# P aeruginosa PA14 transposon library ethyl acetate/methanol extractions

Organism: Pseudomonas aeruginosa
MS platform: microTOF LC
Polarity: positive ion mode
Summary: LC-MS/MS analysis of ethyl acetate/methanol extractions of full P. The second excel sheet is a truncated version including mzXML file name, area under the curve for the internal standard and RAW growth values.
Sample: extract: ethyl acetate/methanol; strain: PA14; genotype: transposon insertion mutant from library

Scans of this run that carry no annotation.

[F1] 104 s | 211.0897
(70.0694, 54),(84.9549, 52),(86.0997, 49),(110.0673, 58),(116.0717, 49),(120.0818, 37)
(140.9644, 51),(154.0762, 51),(158.0409, 47),(160.9145, 66),(168.0661, 865),(169.0736, 208)
(181.0850, 80),(183.0949, 86),(184.0898, 134),(195.8935, 29),(196.0646, 181),(197.0758, 45)
(198.0715, 37),(209.1209, 66),(211.0870, 999)

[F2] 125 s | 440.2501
(70.0661, 196),(144.0686, 97),(167.0833, 301),(171.0748, 183),(183.1461, 547),(184.1082, 439)
(195.0661, 175),(196.0620, 361),(211.1424, 387),(212.1024, 999),(213.0995, 204),(227.1025, 133)
(229.1522, 410),(230.1189, 419),(231.1224, 118),(281.1475, 133),(307.1708, 146),(309.1568, 92)
(310.1530, 94),(326.2188, 139),(327.1668, 463),(328.1678, 167),(360.2052, 105),(383.2026, 112)
(395.2241, 107),(411.1709, 92),(423.2033, 120),(440.2498, 107)

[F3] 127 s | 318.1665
(70.0654, 154),(84.0419, 68),(84.0776, 162),(120.0836, 178),(123.1154, 111),(125.0684, 305)
(145.9877, 80),(147.1110, 107),(148.0900, 82),(153.1041, 340),(158.0635, 82),(160.0722, 145)
(163.0834, 68),(170.1057, 80),(173.0840, 133),(181.1011, 176),(199.0772, 70),(211.1348, 68)
(217.1344, 209),(221.1043, 68),(227.1209, 436),(239.1378, 76),(244.1619, 270),(254.1253, 123)
(255.1160, 121),(283.1555, 96),(300.1723, 999),(301.1677, 360)

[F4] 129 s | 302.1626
(70.0659, 408),(72.0790, 125),(84.0455, 125),(107.0458, 109),(115.0850, 268),(127.0890, 121)
(130.0503, 218),(131.0499, 106),(136.0756, 834),(147.0758, 395),(167.1018, 125),(169.1360, 999)
(170.1394, 159),(171.0596, 128),(180.1171, 118),(187.0867, 112),(188.0644, 109),(197.1263, 831)
(198.1344, 134),(225.0805, 112),(227.1035, 227),(233.1306, 523),(234.1299, 146),(236.1279, 168)
(239.1148, 134),(244.1298, 401),(255.1044, 109),(288.1815, 131)

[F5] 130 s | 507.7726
(84.0448, 125),(136.0755, 134),(155.0907, 155),(181.0943, 129),(191.0796, 191),(199.1098, 132)
(217.1182, 999),(218.1156, 106),(235.1206, 129),(237.1219, 291),(249.0957, 201),(266.1256, 770)
(267.1227, 196),(296.1570, 191),(314.1721, 699),(315.1712, 251),(327.1539, 157),(328.1763, 150)
(337.1938, 238),(345.1689, 192),(346.1515, 117),(363.1802, 415),(446.2148, 141),(473.2183, 260)
(474.2086, 561),(475.2100, 122),(476.2535, 148),(492.2422, 143)

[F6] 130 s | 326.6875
(70.0621, 231),(83.0635, 83),(84.0451, 71),(86.0969, 134),(115.0850, 88),(137.1090, 107)
(138.0585, 80),(146.0342, 102),(169.1357, 100),(172.0389, 305),(175.1222, 73),(181.0919, 258)
(183.1440, 509),(186.1202, 107),(190.0330, 119),(207.1015, 327),(208.1070, 626),(213.1263, 349)
(215.1344, 453),(216.1418, 78),(217.1187, 71),(226.1243, 85),(229.1551, 999),(230.1619, 100)
(248.1081, 76),(276.1719, 278),(321.1880, 80),(322.1927, 136)

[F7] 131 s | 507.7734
(70.0666, 122),(110.0733, 266),(155.0908, 170),(181.0989, 79),(191.0814, 205),(195.1137, 93)
(208.1086, 234),(217.1179, 999),(218.1247, 91),(226.1169, 85),(235.1176, 247),(237.1144, 127)
(266.1239, 519),(267.1362, 107),(286.1450, 93),(300.1517, 175),(314.1728, 779),(315.1767, 208)
(318.1587, 85),(328.1827, 220),(328.6879, 154),(345.1674, 104),(346.1580, 152),(363.1786, 287)
(473.2273, 183),(474.2127, 236),(475.2111, 96),(491.2402, 198)

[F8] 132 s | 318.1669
(84.0803, 77),(85.0680, 64),(120.0818, 175),(125.0742, 169),(129.1018, 98),(130.0851, 307)
(147.0529, 62),(147.1134, 239),(148.1191, 105),(153.1036, 246),(180.1088, 71),(181.0974, 348)
(182.0965, 126),(184.0783, 66),(199.1114, 64),(203.1151, 66),(209.0814, 64),(212.0441, 70)
(217.1303, 393),(226.1524, 111),(227.1161, 709),(228.1202, 156),(244.1640, 525),(245.1434, 73)
(255.1140, 186),(256.1168, 79),(300.1696, 999),(301.1757, 179)

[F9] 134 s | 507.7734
(101.0712, 102),(110.0731, 169),(155.0919, 175),(181.0969, 136),(191.0814, 227),(208.1096, 128)
(217.1187, 999),(235.1178, 210),(237.1174, 180),(246.1222, 111),(266.1257, 426),(272.1372, 104)
(300.1466, 100),(314.1714, 766),(315.1772, 120),(327.1503, 92),(328.1763, 143),(339.1949, 110)
(345.1689, 354),(346.1526, 340),(347.1590, 101),(363.1798, 414),(446.2144, 124),(473.2264, 248)
(474.2116, 485),(475.2218, 122),(476.2562, 115),(491.2345, 125)

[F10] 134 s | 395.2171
(70.0682, 103),(84.0455, 85),(86.0959, 75),(110.0710, 487),(155.0934, 590),(162.1054, 122)
(175.0802, 78),(181.1004, 141),(183.1481, 92),(197.1578, 82),(198.1435, 78),(217.1154, 468)
(221.1049, 169),(223.1093, 73),(224.1101, 78),(235.0886, 141),(238.1351, 78),(245.1353, 165)
(249.1130, 139),(266.1248, 999),(267.1271, 120),(276.1491, 99),(322.1797, 106),(328.1552, 75)
(330.1526, 80),(339.1887, 85),(345.1648, 118),(363.1804, 197)

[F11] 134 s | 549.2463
(147.0761, 208),(148.0671, 84),(165.1384, 84),(183.1475, 82),(203.1030, 82),(211.1445, 612)
(212.1407, 104),(215.1367, 79),(227.1028, 193),(229.1557, 421),(230.1597, 84),(233.1306, 86)
(241.0775, 145),(243.1124, 75),(244.1306, 999),(248.1283, 77),(255.1657, 79),(273.1266, 79)
(301.8218, 97),(321.1806, 106),(326.1805, 82),(337.6768, 82),(343.1940, 118),(355.1145, 75)
(403.1261, 95),(430.1667, 95),(440.2459, 93),(547.2418, 127)

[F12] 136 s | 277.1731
(69.9787, 84),(70.0660, 669),(72.0789, 82),(84.0467, 457),(86.0964, 457),(98.0594, 67)
(100.0676, 84),(101.0711, 67),(120.0818, 77),(126.0635, 116),(130.0507, 626),(142.1192, 77)
(147.0763, 239),(167.1594, 67),(169.1333, 542),(170.1227, 75),(183.1501, 999),(195.1579, 69)
(197.1274, 100),(211.1412, 540),(212.1507, 114),(217.1043, 96),(227.1041, 491),(228.1631, 71)
(244.1287, 339),(264.2104, 118),(265.2032, 73),(275.0786, 69)

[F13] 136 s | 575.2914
(120.0831, 222),(169.0602, 168),(195.1134, 170),(197.1218, 109),(198.1280, 128),(211.1444, 116)
(217.1340, 869),(218.1401, 94),(226.1193, 359),(227.1213, 120),(242.0808, 92),(244.1308, 314)
(245.1263, 274),(249.0828, 109),(266.1066, 175),(304.2038, 97),(323.1807, 170),(331.1557, 310)
(341.1878, 113),(342.1784, 189),(350.2027, 246),(428.2135, 999),(429.2249, 97),(447.2615, 536)
(491.4595, 113),(530.3003, 142),(531.3065, 118),(558.2906, 104)

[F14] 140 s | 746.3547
(129.1049, 74),(130.1043, 52),(167.0813, 54),(186.0938, 53),(195.0788, 71),(217.1334, 557)
(218.1354, 107),(226.1544, 115),(227.1593, 43),(243.1257, 42),(244.1687, 999),(259.0811, 110)
(264.1313, 42),(292.1251, 82),(325.1560, 42),(340.1756, 44),(356.1291, 77),(391.2301, 65)
(411.1971, 45),(437.1876, 45),(475.1977, 127),(488.2781, 81),(496.9284, 50),(503.1858, 44)
(682.3539, 343),(683.3679, 134),(684.3668, 44),(746.3469, 287)

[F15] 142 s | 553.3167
(86.0996, 133),(133.0565, 81),(147.0807, 103),(154.1097, 81),(169.1345, 176),(183.1510, 214)
(195.0774, 193),(197.1371, 114),(198.1243, 234),(211.1428, 827),(212.1118, 242),(213.0896, 234)
(229.1575, 465),(230.1140, 999),(231.1466, 88),(244.1319, 988),(245.1255, 358),(294.2066, 79)
(307.1798, 191),(309.1514, 105),(325.1756, 135),(326.1841, 81),(328.6593, 107),(329.1764, 77)
(343.2006, 96),(344.1724, 103),(405.2085, 92),(440.2553, 126)

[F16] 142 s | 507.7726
(70.0671, 147),(127.0600, 140),(155.1015, 196),(159.0840, 126),(166.0648, 122),(180.1069, 122)
(181.0877, 168),(217.1183, 999),(220.1292, 150),(226.1178, 189),(227.1273, 119),(245.1246, 217)
(246.1199, 185),(266.1235, 492),(300.1436, 164),(312.1961, 238),(314.1745, 251),(315.1765, 189)
(328.1807, 255),(329.1607, 136),(337.2012, 272),(345.1638, 129),(363.1754, 328),(364.1611, 168)
(392.1687, 265),(447.2401, 224),(448.1707, 126),(474.2135, 234)

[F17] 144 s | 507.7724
(71.0704, 213),(110.0713, 213),(116.0714, 227),(151.0755, 165),(181.0974, 292),(191.0822, 192)
(208.1104, 367),(213.1212, 227),(217.1179, 999),(218.1191, 179),(226.1175, 196),(227.1251, 161)
(235.1216, 151),(245.1186, 213),(249.1581, 203),(250.1249, 165),(302.1750, 165),(314.1672, 817)
(315.1787, 185),(328.1678, 419),(328.6863, 158),(345.1741, 196),(346.1498, 323),(363.1806, 330)
(392.1572, 199),(445.2333, 168),(474.2070, 491),(491.2401, 189)

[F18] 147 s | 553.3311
(70.0639, 132),(86.0936, 77),(133.0564, 82),(147.0755, 84),(167.0780, 100),(183.1478, 190)
(184.1088, 290),(195.0780, 94),(211.1440, 453),(212.1026, 750),(213.1001, 92),(229.1554, 999)
(230.1214, 276),(231.0808, 73),(244.1306, 207),(245.1294, 176),(267.1359, 224),(307.1707, 96)
(308.1629, 153),(309.1428, 305),(325.1868, 422),(326.1904, 180),(343.1980, 192),(361.1324, 92)
(422.2378, 111),(440.2512, 602),(465.1142, 98),(553.3328, 88)

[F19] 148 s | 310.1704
(70.0635, 467),(84.0798, 126),(85.0619, 39),(104.0544, 218),(108.0834, 43),(110.0671, 35)
(120.0815, 384),(125.0725, 59),(126.0776, 38),(129.1026, 91),(130.0933, 128),(147.1127, 410)
(149.1235, 36),(167.0768, 37),(181.1219, 39),(209.1269, 62),(217.1317, 516),(218.1353, 74)
(219.1468, 44),(226.1555, 323),(227.1320, 67),(232.1384, 41),(237.0962, 44),(244.1675, 999)
(245.1537, 78),(268.1138, 44),(282.0355, 42),(300.1682, 74)

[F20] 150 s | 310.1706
(70.0667, 229),(84.0799, 32),(87.0247, 34),(104.0524, 240),(115.0916, 29),(120.0813, 312)
(121.0825, 48),(129.1026, 87),(130.0895, 199),(147.1121, 523),(148.1095, 39),(149.1157, 31)
(150.0613, 39),(184.0820, 35),(209.1272, 75),(217.1348, 499),(218.1340, 81),(223.0612, 35)
(226.1505, 209),(227.1595, 30),(235.1197, 31),(244.1653, 999),(245.1652, 206),(246.1421, 56)
(255.1142, 30),(263.1348, 48),(300.1710, 111),(301.1740, 41)

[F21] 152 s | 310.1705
(70.0651, 326),(84.0787, 103),(85.0853, 39),(101.1029, 26),(104.0553, 129),(115.0916, 34)
(117.0349, 30),(120.0804, 251),(121.0894, 30),(125.0735, 41),(129.1020, 108),(130.0892, 191)
(147.1132, 434),(148.1213, 36),(153.1007, 41),(176.0762, 35),(195.1041, 35),(203.1200, 32)
(209.1238, 55),(217.1356, 453),(218.1386, 55),(221.0664, 34),(226.1542, 178),(227.1435, 30)
(244.1672, 999),(245.1593, 108),(246.1467, 30),(300.1713, 71)

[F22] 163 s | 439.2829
(70.0662, 82),(86.0963, 112),(116.0708, 90),(126.0578, 23),(183.1506, 936),(184.1527, 94)
(211.1465, 999),(212.1482, 125),(229.1560, 189),(230.1591, 36),(255.1719, 25),(324.2283, 55)
(326.2077, 122),(327.2120, 29)

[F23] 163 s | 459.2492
(70.0664, 102),(72.0805, 108),(86.0957, 23),(98.0633, 53),(126.0513, 85),(142.1125, 22)
(153.1467, 24),(166.0860, 27),(169.1327, 382),(170.1364, 34),(181.1318, 24),(195.1105, 100)
(197.1280, 268),(198.1296, 41),(215.1387, 27),(217.1317, 41),(224.1147, 24),(263.1405, 999)
(264.1411, 138),(267.1813, 22),(278.2226, 28),(291.0839, 23),(318.1883, 24),(360.1924, 718)
(361.1964, 155),(362.2017, 39),(364.2137, 66),(367.1253, 23)

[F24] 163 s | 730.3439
(70.0679, 61),(129.0993, 53),(130.0985, 40),(147.1075, 69),(167.0806, 53),(215.0850, 69)
(217.1339, 426),(218.1418, 52),(226.1535, 225),(227.1463, 37),(243.0808, 33),(244.1665, 999)
(245.1660, 80),(263.1437, 29),(327.1894, 28),(340.1388, 109),(341.1390, 67),(342.1376, 38)
(349.6535, 33),(391.2383, 76),(392.2419, 31),(436.6778, 29),(459.2055, 60),(487.1979, 82)
(488.2817, 219),(489.2762, 43),(553.5112, 31),(675.2869, 40)

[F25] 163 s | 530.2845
(70.0681, 58),(120.0820, 240),(127.0898, 174),(134.0983, 33),(155.0822, 264),(183.1463, 86)
(205.0345, 35),(217.1303, 228),(218.1316, 36),(229.1571, 999),(230.1569, 181),(240.1722, 32)
(245.1290, 171),(252.1355, 53),(269.1541, 51),(270.1647, 38),(286.1758, 370),(287.1841, 40)
(302.1472, 114),(320.2853, 39),(337.2240, 79),(371.2036, 35),(383.2299, 310),(384.2243, 36)
(393.2183, 63),(417.2128, 69),(439.6933, 34),(484.2960, 52)

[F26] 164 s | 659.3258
(70.0658, 23),(120.0793, 27),(141.1054, 91),(169.0967, 226),(170.1013, 35),(183.1161, 22)
(199.1067, 155),(217.1310, 63),(227.1017, 317),(228.1034, 33),(229.1189, 139),(230.1183, 35)
(245.1293, 93),(247.1335, 56),(288.1713, 23),(298.1555, 27),(299.1604, 25),(316.1646, 81)
(326.1737, 52),(344.1799, 999),(345.1845, 241),(392.1873, 23),(413.2186, 68),(491.2499, 110)
(492.2443, 39),(542.2547, 36),(543.2669, 26),(588.3007, 52)

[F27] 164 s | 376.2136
(70.0709, 54),(75.0267, 47),(86.0957, 49),(93.0682, 52),(120.0820, 301),(121.0858, 44)
(124.0419, 51),(147.1053, 51),(150.0858, 55),(167.0582, 65),(182.0766, 45),(191.9519, 44)
(211.1414, 62),(212.1133, 64),(215.1224, 45),(217.1318, 68),(219.1125, 52),(229.1545, 999)
(230.1549, 126),(235.0957, 47),(244.1672, 45),(252.1456, 49),(259.1163, 49),(263.1396, 71)
(265.1372, 44),(310.1457, 52),(314.0532, 42),(374.1815, 39)

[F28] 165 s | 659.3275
(70.0665, 24),(120.0801, 35),(141.1029, 75),(169.0955, 244),(183.1112, 21),(199.1033, 104)
(217.1311, 50),(227.1020, 228),(228.1052, 21),(229.1173, 88),(245.1236, 72),(247.1216, 51)
(298.1497, 45),(316.1642, 91),(326.1700, 56),(344.1784, 999),(345.1801, 123),(374.1671, 29)
(413.2119, 58),(491.2409, 101),(492.2460, 42),(659.3312, 77)

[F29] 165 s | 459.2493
(70.0631, 156),(71.0552, 41),(72.0797, 39),(126.0577, 63),(169.1321, 464),(170.1350, 71)
(178.1228, 53),(197.1264, 267),(198.1544, 39),(200.1021, 41),(234.0779, 41),(238.8020, 51)
(240.1435, 44),(241.0630, 51),(252.1328, 41),(263.1369, 999),(264.1425, 164),(265.1299, 75)
(272.1293, 50),(276.1609, 59),(326.6558, 54),(348.1768, 72),(350.1505, 54),(360.1885, 896)
(361.1951, 161),(364.2144, 96),(420.1820, 41),(421.4635, 41)

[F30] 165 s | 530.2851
(70.0657, 82),(120.0783, 67),(127.0869, 143),(155.0798, 244),(156.0855, 70),(183.1498, 49)
(210.1198, 23),(217.1321, 86),(229.1527, 999),(230.1590, 146),(245.1299, 67),(246.1374, 48)
(252.1328, 33),(269.1617, 36),(270.1405, 25),(274.1309, 26),(284.1356, 44),(285.1363, 23)
(286.1746, 130),(287.1749, 41),(302.1524, 25),(303.1533, 63),(337.2203, 38),(383.2225, 270)
(384.2211, 40),(393.2083, 41),(451.7188, 28),(467.6945, 23)
